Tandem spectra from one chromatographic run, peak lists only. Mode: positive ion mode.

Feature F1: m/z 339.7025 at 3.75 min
116.0706 ... 999, 212.1182 ... 681, 325.2037 ... 172, 185.1105 ... 122, 326.2043 ... 86, 223.0780 ... 66, 213.1228 ... 60, 96.0411 ... 55, 280.1765 ... 50, 212.0758 ... 48, 172.1206 ... 43, 86.0962 ... 43, 158.0932 ... 41, 253.0966 ... 41, 296.1057 ... 40, 222.1078 ... 38, 103.0494 ... 35, 230.0813 ... 35, 186.1058 ... 33, 293.1100 ... 33, 337.1769 ... 33, 223.0549 ... 32, 199.1179 ... 31, 235.0488 ... 31, 195.0871 ... 30, 314.0869 ... 30, 240.1167 ... 30, 338.1095 ... 30

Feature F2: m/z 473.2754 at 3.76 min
473.2687 ... 999, 229.1547 ... 779, 215.1411 ... 493, 231.1502 ... 455, 116.0743 ... 438, 360.1962 ... 386, 216.1369 ... 317, 369.2846 ... 255, 244.1338 ... 251, 361.1988 ... 248, 177.1079 ... 238, 340.2092 ... 227, 442.2724 ... 227, 265.1660 ... 200, 461.2534 ... 200, 343.0907 ... 196, 247.0565 ... 190, 453.2553 ... 190, 250.0127 ... 186, 298.0581 ... 186, 425.2234 ... 186, 218.1336 ... 183, 235.1078 ... 183, 183.1284 ... 179, 243.1321 ... 179, 324.0945 ... 179, 215.0941 ... 176, 309.1523 ... 176

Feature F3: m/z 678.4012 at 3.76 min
678.4006 ... 999, 229.1540 ... 791, 183.1484 ... 500, 212.1139 ... 446, 353.1978 ... 431, 325.2044 ... 301, 244.1283 ... 288, 215.1390 ... 284, 247.1183 ... 277, 326.2112 ... 264, 211.1459 ... 238, 116.0746 ... 237, 325.1429 ... 225, 243.1382 ... 224, 230.1165 ... 211, 213.1208 ... 208, 266.1532 ... 200, 245.1116 ... 173, 341.1797 ... 165, 263.1312 ... 158, 226.1283 ... 141, 340.1990 ... 141, 231.1201 ... 135, 344.1758 ... 135, 261.1270 ... 132, 360.2146 ... 129, 563.2664 ... 127, 354.1324 ... 122

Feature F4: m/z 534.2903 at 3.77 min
245.1144 ... 999, 229.1527 ... 420, 246.1243 ... 322, 213.1622 ... 307, 217.1332 ... 244, 230.1555 ... 194, 116.0709 ... 182, 215.1402 ... 156, 247.1100 ... 156, 241.1581 ... 147, 244.1644 ... 144, 114.0910 ... 139, 227.1029 ... 133, 183.1508 ... 116, 253.1371 ... 113, 195.1132 ... 111, 343.1790 ... 104, 255.1487 ... 103, 342.1847 ... 103, 532.2944 ... 100, 286.1512 ... 95, 263.1479 ... 92, 456.2665 ... 92, 244.1333 ... 89, 265.1223 ... 89, 516.2955 ... 89, 473.2380 ... 88, 167.1142 ... 82

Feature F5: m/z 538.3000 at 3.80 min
360.1971 ... 999, 200.1374 ... 738, 223.1107 ... 706, 229.1576 ... 682, 120.0823 ... 572, 213.1558 ... 520, 228.1290 ... 441, 294.1810 ... 357, 216.1424 ... 293, 325.1838 ... 290, 230.1424 ... 288, 279.1710 ... 285, 535.3106 ... 279, 251.1519 ... 270, 361.1965 ... 261, 217.1353 ... 253, 224.1061 ... 250, 517.2779 ... 250, 130.0496 ... 235, 383.2250 ... 218, 197.1084 ... 212, 132.0993 ... 209, 211.1468 ... 203, 230.1190 ... 203, 199.1190 ... 200, 244.1247 ... 200, 520.2554 ... 197, 175.1080 ... 195

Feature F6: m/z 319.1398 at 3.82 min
319.1426 ... 999, 231.1239 ... 358, 317.0909 ... 230, 277.1250 ... 174, 273.1074 ... 167, 278.1382 ... 167, 120.0776 ... 150, 163.0588 ... 147, 213.0407 ... 140, 229.0594 ... 127, 192.0379 ... 117, 241.1287 ... 117, 291.1905 ... 107, 277.0890 ... 97, 291.1111 ... 84, 304.1045 ... 77, 277.7366 ... 70, 278.1145 ... 70, 308.3564 ... 60, 169.8708 ... 57

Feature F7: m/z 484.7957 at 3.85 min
229.1421 ... 999, 215.1387 ... 581, 132.1016 ... 496, 397.2427 ... 359, 298.1700 ... 348, 133.0585 ... 333, 230.1477 ... 329, 280.1656 ... 329, 200.1342 ... 326, 482.2755 ... 289, 240.1142 ... 263, 370.1611 ... 259, 245.1329 ... 255, 440.2481 ... 255, 148.0619 ... 244, 183.1514 ... 244, 223.1068 ... 237, 244.1290 ... 233, 335.0978 ... 229, 388.1612 ... 229, 277.2201 ... 226, 110.0648 ... 215, 270.1284 ... 215, 86.0962 ... 207, 213.1596 ... 207, 228.1070 ... 207, 361.1817 ... 207, 346.1075 ... 204

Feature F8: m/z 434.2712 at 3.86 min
197.1267 ... 999, 296.1908 ... 583, 263.1411 ... 498, 395.2592 ... 478, 396.2741 ... 400, 318.1593 ... 338, 342.1753 ... 334, 322.1070 ... 299, 264.1478 ... 295, 180.0951 ... 288, 215.1408 ... 288, 182.0172 ... 268, 156.0728 ... 253, 314.2131 ... 253, 171.1447 ... 249, 376.2208 ... 241, 229.1556 ... 237, 380.0897 ... 237, 416.2449 ... 233, 295.1888 ... 225, 285.1583 ... 222, 176.0894 ... 218, 264.0935 ... 218, 169.1362 ... 214, 168.0884 ... 210, 228.0658 ... 210, 297.1988 ... 210, 432.2776 ... 202

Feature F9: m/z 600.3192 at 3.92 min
229.1533 ... 999, 247.1175 ... 719, 116.0698 ... 614, 360.1907 ... 586, 485.2529 ... 559, 230.1150 ... 542, 600.3260 ... 523, 245.1104 ... 520, 275.1166 ... 465, 245.1369 ... 407, 342.1805 ... 377, 372.1610 ... 355, 486.2722 ... 350, 383.2209 ... 325, 183.1472 ... 314, 197.1288 ... 303, 244.1271 ... 297, 229.1127 ... 283, 597.3349 ... 275, 213.1660 ... 261, 326.2069 ... 228, 376.2151 ... 226, 263.1374 ... 209, 414.2303 ... 209, 327.2025 ... 201, 248.1184 ... 193, 271.1506 ... 190, 110.0742 ... 187

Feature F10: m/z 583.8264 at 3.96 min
344.1815 ... 999, 263.1383 ... 470, 241.1529 ... 442, 342.1771 ... 428, 360.1952 ... 395, 213.1622 ... 303, 229.1597 ... 261, 245.1318 ... 239, 227.0964 ... 197, 361.1986 ... 182, 455.2502 ... 181, 345.1821 ... 161, 230.1182 ... 154, 247.1377 ... 153, 199.1083 ... 145, 167.1539 ... 143, 299.1280 ... 130, 229.1257 ... 127, 264.1393 ... 127, 361.1703 ... 121, 245.1060 ... 119, 258.1155 ... 119, 199.0943 ... 114, 427.2610 ... 112, 456.2693 ... 110, 120.0839 ... 101, 472.2920 ... 98, 116.0736 ... 96

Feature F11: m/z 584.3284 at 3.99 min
326.2081 ... 999, 231.1228 ... 896, 344.1835 ... 581, 242.1514 ... 530, 360.1899 ... 458, 259.1179 ... 449, 345.1837 ... 415, 229.1528 ... 366, 263.1443 ... 321, 361.1929 ... 319, 116.0726 ... 303, 245.1264 ... 296, 211.1455 ... 294, 356.1693 ... 287, 244.1267 ... 278, 183.1511 ... 270, 225.1598 ... 245, 229.1070 ... 229, 455.2662 ... 222, 537.2905 ... 207, 227.1072 ... 193, 343.1798 ... 189, 361.1640 ... 189, 217.1245 ... 186, 342.1689 ... 186, 218.1378 ... 177, 243.1512 ... 173, 469.2480 ... 171

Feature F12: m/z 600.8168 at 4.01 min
229.1533 ... 999, 383.2288 ... 276, 411.2392 ... 224, 574.2902 ... 206, 116.0708 ... 161, 348.2043 ... 160, 110.0727 ... 151, 247.1028 ... 147, 230.1593 ... 146, 244.1223 ... 132, 286.1707 ... 129, 230.1102 ... 128, 256.0665 ... 123, 284.1454 ... 120, 296.1738 ... 120, 233.1294 ... 116, 427.2593 ... 110, 300.1897 ... 98, 413.2775 ... 98, 411.2117 ... 93, 243.1129 ... 92, 412.2145 ... 92, 217.1363 ... 91, 229.1043 ... 88, 211.1448 ... 84, 233.0825 ... 84, 421.6637 ... 83, 376.2356 ... 82

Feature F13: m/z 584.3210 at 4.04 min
230.1156 ... 999, 344.1826 ... 741, 326.1965 ... 638, 213.1596 ... 624, 342.1835 ... 617, 259.1157 ... 481, 183.1444 ... 452, 469.2602 ... 361, 116.0731 ... 308, 231.1238 ... 250, 102.0565 ... 229, 303.1978 ... 199, 244.1235 ... 194, 200.0956 ... 186, 331.9220 ... 181, 217.1414 ... 178, 375.2328 ... 175, 168.1232 ... 173, 195.0525 ... 173, 360.1815 ... 173, 569.3212 ... 167, 226.1096 ... 165, 376.2233 ... 165, 120.0851 ... 162, 327.1792 ... 162, 235.0681 ... 159, 165.1102 ... 157, 269.1763 ... 157

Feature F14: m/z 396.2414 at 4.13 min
229.1568 ... 999, 230.1512 ... 319, 212.1038 ... 294, 350.1522 ... 250, 185.1167 ... 235, 344.1974 ... 229, 280.1489 ... 226, 353.1859 ... 176, 213.0983 ... 155, 238.1282 ... 152, 301.1010 ... 148, 215.1369 ... 145, 394.2566 ... 136, 110.0688 ... 130, 224.0733 ... 130, 259.1454 ... 130, 354.2376 ... 130, 379.1187 ... 130, 186.0683 ... 127, 325.1381 ... 127, 240.1284 ... 124, 126.0991 ... 121, 168.0807 ... 121, 333.1154 ... 121, 250.1540 ... 118, 198.0983 ... 114, 242.9275 ... 108, 371.1129 ... 108

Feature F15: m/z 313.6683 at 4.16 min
273.1355 ... 999, 301.1300 ... 552, 178.0587 ... 329, 160.0533 ... 202, 116.0706 ... 180, 206.0562 ... 154, 200.1676 ... 149, 117.0749 ... 126, 295.2286 ... 124, 183.1516 ... 112, 231.0833 ... 110, 274.1298 ... 101, 302.1389 ... 97, 297.1798 ... 63, 277.2191 ... 60, 188.0415 ... 58, 163.1267 ... 55, 216.1054 ... 55, 173.1179 ... 52, 198.1520 ... 49, 217.0676 ... 49, 255.1229 ... 45, 267.0815 ... 40, 269.1431 ... 39, 137.0892 ... 39, 312.1465 ... 39, 269.1204 ... 36, 298.0466 ... 35

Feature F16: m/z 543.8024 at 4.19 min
116.0711 ... 999, 229.1528 ... 430, 233.1429 ... 136, 261.1291 ... 116, 230.1597 ... 91, 358.1895 ... 82, 262.1360 ... 58, 229.1205 ... 55, 289.1323 ... 45, 183.1495 ... 44, 386.1746 ... 44, 245.1113 ... 43, 234.1471 ... 42, 392.1684 ... 40, 255.1140 ... 39, 533.2170 ... 39, 541.3306 ... 39, 215.1355 ... 38, 116.0440 ... 36, 355.1113 ... 36, 219.0948 ... 35, 217.1078 ... 34, 244.1407 ... 32, 309.1669 ... 32, 477.2511 ... 31, 118.0769 ... 29, 173.0912 ... 29, 184.1549 ... 28

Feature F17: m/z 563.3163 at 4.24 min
230.1146 ... 999, 344.1776 ... 880, 229.1554 ... 838, 193.0987 ... 650, 199.1416 ... 465, 339.2011 ... 384, 118.0840 ... 381, 116.0722 ... 355, 245.1206 ... 347, 227.1204 ... 335, 221.0933 ... 312, 171.1499 ... 306, 214.0398 ... 283, 226.1203 ... 280, 199.1098 ... 269, 427.2641 ... 266, 468.2433 ... 243, 219.0733 ... 225, 233.0995 ... 222, 246.0852 ... 214, 200.1228 ... 211, 175.1072 ... 202, 546.8029 ... 202, 175.0699 ... 199, 405.2230 ... 199, 255.1045 ... 193, 183.1162 ... 188, 305.1429 ... 188

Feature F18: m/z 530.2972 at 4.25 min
229.1543 ... 999, 299.1402 ... 260, 215.1447 ... 227, 528.2846 ... 184, 243.1428 ... 172, 271.1445 ... 170, 244.0368 ... 150, 283.1130 ... 140, 227.1070 ... 138, 225.1271 ... 131, 167.0876 ... 121, 110.0718 ... 115, 230.1506 ... 111, 272.1515 ... 111, 319.1477 ... 111, 255.1100 ... 103, 297.1752 ... 101, 371.1758 ... 101, 116.0713 ... 99, 484.3281 ... 99, 155.0949 ... 98, 117.0767 ... 96, 245.1291 ... 96, 246.1021 ... 94, 242.0810 ... 91, 316.0957 ... 91, 364.1702 ... 91, 323.1765 ... 89

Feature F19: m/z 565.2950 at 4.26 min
230.1161 ... 999, 193.0961 ... 429, 221.0905 ... 418, 344.1873 ... 349, 199.1424 ... 314, 229.1523 ... 266, 231.1122 ... 248, 226.1196 ... 200, 469.2522 ... 160, 455.2720 ... 144, 326.1714 ... 130, 227.1041 ... 124, 245.1213 ... 123, 213.0874 ... 121, 120.0816 ... 120, 276.0191 ... 119, 366.1396 ... 108, 329.1949 ... 100, 193.0692 ... 96, 217.1364 ... 93, 224.1427 ... 93, 233.1653 ... 93, 243.1358 ... 92, 221.0626 ... 91, 512.2911 ... 91, 224.0772 ... 89, 345.1879 ... 87, 200.1516 ... 85

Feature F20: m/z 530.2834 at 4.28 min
229.1564 ... 999, 230.1539 ... 293, 244.1306 ... 282, 116.0757 ... 273, 86.0962 ... 221, 340.1534 ... 221, 237.1644 ... 215, 183.1540 ... 203, 203.1023 ... 200, 274.1571 ... 200, 133.0842 ... 192, 300.1403 ... 192, 325.1892 ... 189, 118.0910 ... 186, 528.2689 ... 183, 300.1967 ... 180, 228.1528 ... 177, 155.0509 ... 171, 233.1836 ... 171, 213.0474 ... 168, 95.0126 ... 165, 281.1107 ... 165, 208.1429 ... 163, 171.0932 ... 160, 295.0866 ... 160, 303.1448 ... 160, 376.2306 ... 160, 383.1414 ... 157

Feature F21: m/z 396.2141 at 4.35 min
325.1421 ... 999, 229.1489 ... 667, 258.0583 ... 385, 354.1408 ... 335, 394.1725 ... 282, 120.0806 ... 257, 116.0672 ... 241, 307.1097 ... 196, 258.1236 ... 194, 284.1208 ... 188, 206.0574 ... 180, 189.0858 ... 174, 166.0944 ... 169, 240.0518 ... 163, 225.1273 ... 160, 240.0262 ... 158, 253.1995 ... 152, 248.1150 ... 138, 288.1468 ... 136, 246.1268 ... 130, 269.0744 ... 130, 285.1149 ... 125, 343.1265 ... 125, 353.1302 ... 125, 234.0949 ... 113, 326.1450 ... 111, 189.1215 ... 108, 207.0233 ... 108

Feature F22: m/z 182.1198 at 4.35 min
182.1213 ... 999, 165.0621 ... 313, 153.1384 ... 207, 136.1152 ... 55

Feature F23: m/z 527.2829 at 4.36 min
229.1537 ... 999, 200.0681 ... 767, 299.1340 ... 698, 300.1503 ... 326, 244.1278 ... 219, 271.1600 ... 192, 271.1310 ... 151, 173.0767 ... 134, 245.1236 ... 126, 301.9928 ... 118, 335.1008 ... 118, 524.3597 ... 108, 295.1730 ... 106, 273.1349 ... 105, 383.2359 ... 102, 272.1650 ... 100, 324.1538 ... 98, 257.0932 ... 95, 249.0888 ... 92, 206.0570 ... 90, 289.1623 ... 87, 412.2172 ... 87, 267.1082 ... 85, 267.1611 ... 84, 311.1984 ... 84, 525.2706 ... 84, 301.1305 ... 82, 227.1714 ... 81

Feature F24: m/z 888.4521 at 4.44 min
383.2294 ... 999, 229.1526 ... 285, 384.2298 ... 206, 888.4418 ... 180, 359.1629 ... 139, 286.1783 ... 116, 506.2273 ... 49, 252.1388 ... 45, 344.1766 ... 41, 230.1670 ... 40, 660.2973 ... 39, 245.1314 ... 37, 385.2370 ... 34, 230.1082 ... 34, 227.1075 ... 27, 603.2586 ... 27, 385.1970 ... 27, 245.1112 ... 27, 843.9684 ... 23, 132.0472 ... 22, 327.1847 ... 22, 295.1347 ... 21, 627.3636 ... 21, 234.1269 ... 20, 211.1360 ... 20, 517.1633 ... 20

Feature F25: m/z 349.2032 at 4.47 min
229.1591 ... 999, 231.1274 ... 365, 331.2448 ... 310, 132.1013 ... 211, 257.8087 ... 175, 260.1313 ... 175, 233.1210 ... 159, 259.0952 ... 156, 183.1493 ... 153, 211.1426 ... 150, 332.1837 ... 150, 311.2422 ... 147, 190.1151 ... 141, 346.0132 ... 132, 235.1403 ... 129, 259.1295 ... 95, 259.1887 ... 95, 295.2336 ... 80, 333.2443 ... 77, 347.1503 ... 67, 331.1880 ... 55, 347.1949 ... 55

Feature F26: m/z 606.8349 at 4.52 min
344.1754 ... 999, 227.1075 ... 959, 345.1861 ... 396, 342.1799 ... 306, 583.3201 ... 300, 227.0799 ... 296, 229.1553 ... 266, 213.0829 ... 253, 588.1960 ... 246, 427.2659 ... 240, 199.1012 ... 236, 232.1377 ... 236, 383.2008 ... 233, 584.2692 ... 233, 160.1134 ... 230, 326.1690 ... 230, 165.0940 ... 226, 204.0643 ... 226, 87.0463 ... 220, 455.2744 ... 220, 106.0446 ... 216, 584.3204 ... 206, 166.0723 ... 196, 430.9928 ... 193, 260.1778 ... 190, 361.1938 ... 190, 239.2049 ... 186, 324.1079 ... 183

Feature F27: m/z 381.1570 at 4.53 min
381.1566 ... 999, 105.0343 ... 180, 344.1955 ... 102, 231.1236 ... 82, 213.1597 ... 53, 273.1414 ... 52, 245.1244 ... 43, 231.0828 ... 43, 303.0718 ... 42, 302.1275 ... 41, 118.0904 ... 39, 317.0848 ... 39, 161.1106 ... 37, 212.1086 ... 36, 226.1635 ... 36, 292.1827 ... 36, 364.2310 ... 36, 281.0316 ... 35, 171.0635 ... 34, 365.1843 ... 34, 200.0310 ... 33, 244.1277 ... 33, 252.1317 ... 33, 287.2118 ... 33, 379.0671 ... 33, 237.1169 ... 33, 116.0744 ... 32, 262.1313 ... 32

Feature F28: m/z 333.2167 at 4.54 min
220.1231 ... 999, 165.0536 ... 311, 262.1754 ... 289, 283.1941 ... 272, 316.0173 ... 272, 293.2282 ... 254, 219.1324 ... 228, 173.1239 ... 219, 293.1320 ... 215, 308.1513 ... 197, 221.1405 ... 184, 239.1384 ... 171, 255.1254 ... 162, 290.1706 ... 131, 257.0726 ... 118, 295.1042 ... 101, 151.1372 ... 79, 197.0395 ... 53

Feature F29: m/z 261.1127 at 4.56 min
261.1151 ... 999, 237.1121 ... 205, 241.2738 ... 175, 239.0382 ... 151, 154.0749 ... 148, 203.0344 ... 141

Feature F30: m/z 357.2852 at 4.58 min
312.1390 ... 999, 175.0968 ... 948, 238.1257 ... 809, 282.1328 ... 695, 355.2373 ... 670, 196.1247 ... 607, 229.1272 ... 607, 352.0905 ... 581, 171.0992 ... 543, 183.1722 ... 518, 300.1190 ... 493, 162.1226 ... 455, 297.2598 ... 455, 320.0701 ... 405, 355.2812 ... 405, 341.2540 ... 354, 355.1029 ... 354, 238.0698 ... 303, 280.0947 ... 303, 249.7872 ... 253, 189.1229 ... 228, 301.0148 ... 215

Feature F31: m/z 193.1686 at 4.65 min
193.1689 ... 999, 177.0979 ... 182

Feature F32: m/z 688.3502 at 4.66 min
335.1508 ... 999, 326.2148 ... 940, 211.1470 ... 654, 183.1543 ... 618, 229.1537 ... 563, 573.2888 ... 354, 574.2758 ... 350, 363.1440 ... 343, 268.0666 ... 270, 240.0813 ... 232, 575.2712 ... 216, 326.1711 ... 200, 288.1214 ... 184, 460.1899 ... 182, 498.2963 ... 166, 221.0060 ... 161, 316.2070 ... 159, 364.1487 ... 159, 336.1561 ... 157, 600.3889 ... 150, 584.3548 ... 148, 251.0235 ... 145, 461.1816 ... 145, 269.1020 ... 139, 222.0652 ... 134, 685.3876 ... 129, 461.2115 ... 127, 327.2174 ... 125

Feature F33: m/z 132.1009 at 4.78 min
132.1036 ... 999, 86.0973 ... 998

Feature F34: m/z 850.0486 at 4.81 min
808.0001 ... 999, 850.0437 ... 411, 808.9836 ... 206, 675.9866 ... 162, 299.9214 ... 107, 598.2904 ... 97, 230.1147 ... 86, 471.9550 ... 85, 227.9287 ... 77, 326.1325 ... 74, 526.3232 ... 71, 809.0295 ... 71, 213.1196 ... 68, 466.6888 ... 68, 284.8972 ... 66, 246.0709 ... 65, 431.9527 ... 65, 469.9629 ... 65, 297.1281 ... 62, 403.2098 ... 62, 299.8926 ... 61, 287.9977 ... 60, 322.9297 ... 60, 338.1150 ... 60, 564.1337 ... 60, 181.1486 ... 57, 268.1365 ... 57, 317.9347 ... 57

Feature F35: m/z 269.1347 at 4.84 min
269.1378 ... 999, 211.1473 ... 134, 249.1739 ... 96, 97.0619 ... 87, 266.1715 ... 54, 265.0684 ... 47, 191.1854 ... 42, 235.1677 ... 34, 227.1418 ... 25

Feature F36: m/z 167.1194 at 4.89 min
131.0482 ... 999, 149.0899 ... 768, 143.9905 ... 737, 151.0811 ... 661, 125.0582 ... 277, 140.1188 ... 169

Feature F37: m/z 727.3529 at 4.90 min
326.2126 ... 999, 374.1696 ... 946, 727.3590 ... 531, 261.0764 ... 490, 307.0878 ... 461, 402.1592 ... 424, 211.1503 ... 330, 612.2993 ... 325, 327.2144 ... 267, 183.1493 ... 264, 279.0850 ... 221, 262.0822 ... 209, 584.2770 ... 204, 326.1735 ... 199, 499.1801 ... 189, 229.1521 ... 184, 336.1584 ... 184, 261.1570 ... 177, 327.1907 ... 177, 428.6945 ... 175, 171.1569 ... 167, 215.1432 ... 167, 212.1218 ... 158, 403.1531 ... 153, 184.1451 ... 150, 375.1712 ... 148, 583.3228 ... 148, 629.1642 ... 145

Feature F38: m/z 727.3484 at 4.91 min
326.2103 ... 999, 374.1591 ... 696, 402.1572 ... 518, 327.2111 ... 401, 211.1464 ... 318, 261.0769 ... 303, 612.3000 ... 290, 326.1750 ... 265, 613.3067 ... 255, 727.3376 ... 243, 183.1485 ... 235, 284.1190 ... 183, 344.1875 ... 160, 289.0793 ... 158, 184.1599 ... 155, 314.1669 ... 155, 230.1173 ... 153, 166.0856 ... 150, 232.1383 ... 148, 455.1860 ... 148, 229.0390 ... 143, 229.1572 ... 143, 508.2292 ... 143, 133.0852 ... 135, 290.0659 ... 135, 226.1157 ... 128, 245.1297 ... 128, 222.9193 ... 123

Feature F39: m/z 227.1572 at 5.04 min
227.1539 ... 999, 181.1009 ... 126, 211.1098 ... 102, 191.1795 ... 73, 121.0800 ... 60, 95.0495 ... 58, 199.1859 ... 56, 197.1040 ... 50, 193.1544 ... 49, 209.1534 ... 45, 182.1523 ... 42, 151.1550 ... 40, 225.1437 ... 37

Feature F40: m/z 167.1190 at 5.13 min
167.1174 ... 999, 143.9943 ... 214, 84.9012 ... 201, 120.0841 ... 197, 120.0738 ... 184, 143.9799 ... 184, 84.9577 ... 159, 162.0013 ... 47

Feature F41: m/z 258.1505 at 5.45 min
258.1519 ... 999, 129.0846 ... 100, 144.0792 ... 96, 197.1165 ... 89, 197.1313 ... 84, 182.0956 ... 74, 156.0826 ... 70, 156.0408 ... 66, 170.0579 ... 57, 177.1308 ... 55, 212.1127 ... 54, 157.1259 ... 53, 183.8222 ... 49, 256.2363 ... 46, 211.2083 ... 43, 139.9062 ... 24, 234.8969 ... 23

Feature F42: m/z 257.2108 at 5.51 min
197.1310 ... 999, 95.0900 ... 424, 198.1345 ... 418, 239.1302 ... 405, 135.0836 ... 392, 219.0807 ... 313, 243.0208 ... 313, 221.1924 ... 307, 246.1207 ... 294, 204.1843 ... 281

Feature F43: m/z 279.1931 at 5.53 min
279.1963 ... 999, 173.1632 ... 206, 115.0665 ... 136, 149.1337 ... 129, 231.1013 ... 121, 202.0553 ... 114, 163.1500 ... 102, 264.2065 ... 102, 232.0833 ... 99, 261.0128 ... 87, 109.1035 ... 84, 166.0016 ... 62, 233.1177 ... 42

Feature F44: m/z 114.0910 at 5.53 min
114.0926 ... 999, 108.9575 ... 160

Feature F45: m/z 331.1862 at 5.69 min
331.1849 ... 999, 243.0482 ... 106, 213.0212 ... 104, 219.1013 ... 95, 329.2780 ... 95, 149.0574 ... 84, 297.2021 ... 79, 197.1280 ... 78, 165.1265 ... 73, 244.1541 ... 71, 171.0856 ... 66, 309.0665 ... 65, 248.1001 ... 41, 280.0646 ... 31, 204.8814 ... 22

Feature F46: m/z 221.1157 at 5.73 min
221.1166 ... 999, 193.1248 ... 443, 137.0653 ... 201, 165.0405 ... 118, 151.1139 ... 75, 120.0819 ... 55

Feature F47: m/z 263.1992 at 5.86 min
177.0915 ... 999, 191.0722 ... 928, 247.1009 ... 695

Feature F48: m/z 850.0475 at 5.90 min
807.9960 ... 999, 850.0415 ... 357, 543.9569 ... 227, 807.9123 ... 133, 675.9762 ... 106, 370.1932 ... 103, 320.9210 ... 95, 523.9702 ... 95, 227.1065 ... 93, 809.0264 ... 92, 451.9523 ... 85, 563.9749 ... 81, 523.9506 ... 78, 471.9601 ... 77, 319.0138 ... 73, 366.0913 ... 69, 299.9279 ... 66, 411.9114 ... 66, 675.8311 ... 63, 584.9836 ... 62, 727.2239 ... 62, 156.0744 ... 59, 565.9386 ... 59, 214.0598 ... 58, 228.9062 ... 58, 634.0449 ... 58, 788.9969 ... 56, 371.9580 ... 55

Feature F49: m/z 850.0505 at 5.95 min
807.9928 ... 999, 563.9669 ... 292, 675.9662 ... 238, 809.0005 ... 236, 245.9400 ... 170, 472.9417 ... 159, 276.9725 ... 145, 589.3123 ... 139, 227.9320 ... 116, 247.0076 ... 116, 395.9835 ... 112, 584.9551 ... 112, 412.9241 ... 110, 317.9330 ... 105, 411.9450 ... 103, 583.9703 ... 103, 431.9443 ... 101, 809.9180 ... 99, 244.9182 ... 97, 288.1286 ... 95, 437.0788 ... 95, 441.1862 ... 95, 636.9702 ... 95, 200.1323 ... 93, 247.9322 ... 91, 246.1348 ... 89, 234.9767 ... 85, 320.9118 ... 83

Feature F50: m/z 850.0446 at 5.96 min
808.0008 ... 999, 850.0552 ... 487, 675.9880 ... 339, 299.9183 ... 305, 808.9913 ... 234, 226.9710 ... 139, 288.0290 ... 117, 348.9704 ... 110, 655.9693 ... 106, 250.9142 ... 101, 636.9796 ... 101, 359.9454 ... 97, 677.9355 ... 96, 299.0244 ... 94, 380.2027 ... 90, 226.1084 ... 88, 543.9689 ... 88, 371.9642 ... 85, 245.9335 ... 83, 317.9353 ... 79, 471.9443 ... 79, 807.8680 ... 79, 171.0862 ... 78, 329.9951 ... 78, 340.9249 ... 78, 675.9099 ... 78, 482.0101 ... 76, 404.1824 ... 70

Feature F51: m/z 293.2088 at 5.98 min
293.2056 ... 999, 221.1063 ... 164, 161.0982 ... 162, 278.1730 ... 159, 237.0943 ... 105, 254.2369 ... 85, 275.1987 ... 82, 165.0484 ... 80, 291.0911 ... 65, 235.1681 ... 50

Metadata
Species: Staphylococcus hominis
Instrument: maXis
Sample: setting: healthy human skin isolate; extract: methanol; medium: Tryptic Soy Broth; material: bacterial culture supernatant extract
Title: Staphylococcus healthy skin isolates
